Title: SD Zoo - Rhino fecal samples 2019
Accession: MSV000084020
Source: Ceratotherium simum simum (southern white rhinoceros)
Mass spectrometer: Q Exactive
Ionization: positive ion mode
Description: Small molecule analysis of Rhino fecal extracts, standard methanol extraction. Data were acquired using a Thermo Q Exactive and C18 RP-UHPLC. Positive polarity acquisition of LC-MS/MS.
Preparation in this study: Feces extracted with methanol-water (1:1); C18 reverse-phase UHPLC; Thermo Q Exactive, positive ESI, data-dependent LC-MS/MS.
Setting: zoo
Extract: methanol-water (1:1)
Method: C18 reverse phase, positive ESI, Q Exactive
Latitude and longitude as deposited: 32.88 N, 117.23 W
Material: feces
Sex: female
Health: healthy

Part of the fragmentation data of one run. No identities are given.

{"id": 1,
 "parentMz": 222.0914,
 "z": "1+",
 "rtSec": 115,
 "moz": [58.0654,73.9428,87.0439,102.0908,114.9564,120.9737,133.8621,136.1122,199.8162,222.0916],
 "I": [5.2,5.3,7.3,6.1,6.4,7.0,5.9,9.4,7.4,100.0]}

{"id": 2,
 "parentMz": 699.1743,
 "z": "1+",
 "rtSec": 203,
 "moz": [54.9836,249.0431,267.0544,317.1049,325.0742,343.0850,351.0518,361.0948,366.0453,369.0642,370.0689,387.0749,388.0780,558.5662],
 "I": [2.5,10.3,3.8,3.0,36.5,36.5,3.2,3.2,2.5,78.8,8.1,100.0,9.8,2.5]}

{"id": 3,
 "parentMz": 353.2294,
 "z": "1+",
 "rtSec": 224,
 "moz": [81.0615,353.2296],
 "I": [5.7,100.0]}

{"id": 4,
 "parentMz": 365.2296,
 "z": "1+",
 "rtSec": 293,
 "moz": [118.9810,127.0691,285.9266,365.2293],
 "I": [5.0,5.7,5.8,100.0]}

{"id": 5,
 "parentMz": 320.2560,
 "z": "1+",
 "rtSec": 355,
 "moz": [51.9503,199.7993,200.2283,232.7873,320.2565],
 "I": [5.4,7.7,7.6,7.1,100.0]}

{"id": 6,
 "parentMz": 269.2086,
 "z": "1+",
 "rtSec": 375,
 "moz": [123.0419,246.2944,269.2084],
 "I": [15.6,6.6,100.0]}

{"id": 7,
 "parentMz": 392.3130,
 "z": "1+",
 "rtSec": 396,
 "moz": [65.0675,66.0923,236.1621,392.3134],
 "I": [4.6,4.2,16.2,100.0]}

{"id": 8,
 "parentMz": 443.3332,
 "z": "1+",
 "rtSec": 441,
 "moz": [57.0653,59.9205,123.0417,137.0577,227.1670,263.1368,341.9225,443.3338],
 "I": [3.9,4.3,11.7,6.0,5.3,4.8,5.8,100.0]}

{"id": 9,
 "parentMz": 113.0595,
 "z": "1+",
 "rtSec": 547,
 "moz": [67.0545,69.0452,70.0403,70.0654,72.0811,72.9374,83.0604,85.0511,90.9477,95.0492,96.0808,97.9859,104.8967,113.0593],
 "I": [39.0,22.0,23.7,30.9,27.6,57.6,26.1,20.4,32.4,24.9,20.4,19.1,18.3,100.0]}

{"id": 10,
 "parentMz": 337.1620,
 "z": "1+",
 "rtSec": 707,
 "moz": [64.9778,76.9101,90.9765,94.0885,123.0416,165.0518,179.0674,196.8202,200.9524,223.0945,279.1206,301.2512,313.7108,337.1619],
 "I": [100.0,4.0,6.5,4.4,8.2,4.5,5.1,3.7,15.8,7.0,6.8,4.3,4.4,35.2]}

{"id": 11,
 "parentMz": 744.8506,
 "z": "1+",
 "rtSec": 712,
 "moz": [51.0119,64.9778,70.9181,115.9779,179.0489,200.9522,336.9245,404.9136,587.0732,592.1155],
 "I": [4.6,56.3,4.7,5.3,5.6,100.0,26.9,8.8,8.0,5.5]}

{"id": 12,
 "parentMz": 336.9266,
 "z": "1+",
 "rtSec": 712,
 "moz": [64.9778,90.9768,92.1006,124.0869,200.9523,213.1137,218.8685,220.0410,223.0940,254.1398],
 "I": [100.0,3.1,2.3,4.0,16.2,12.7,2.7,2.2,2.5,2.4]}
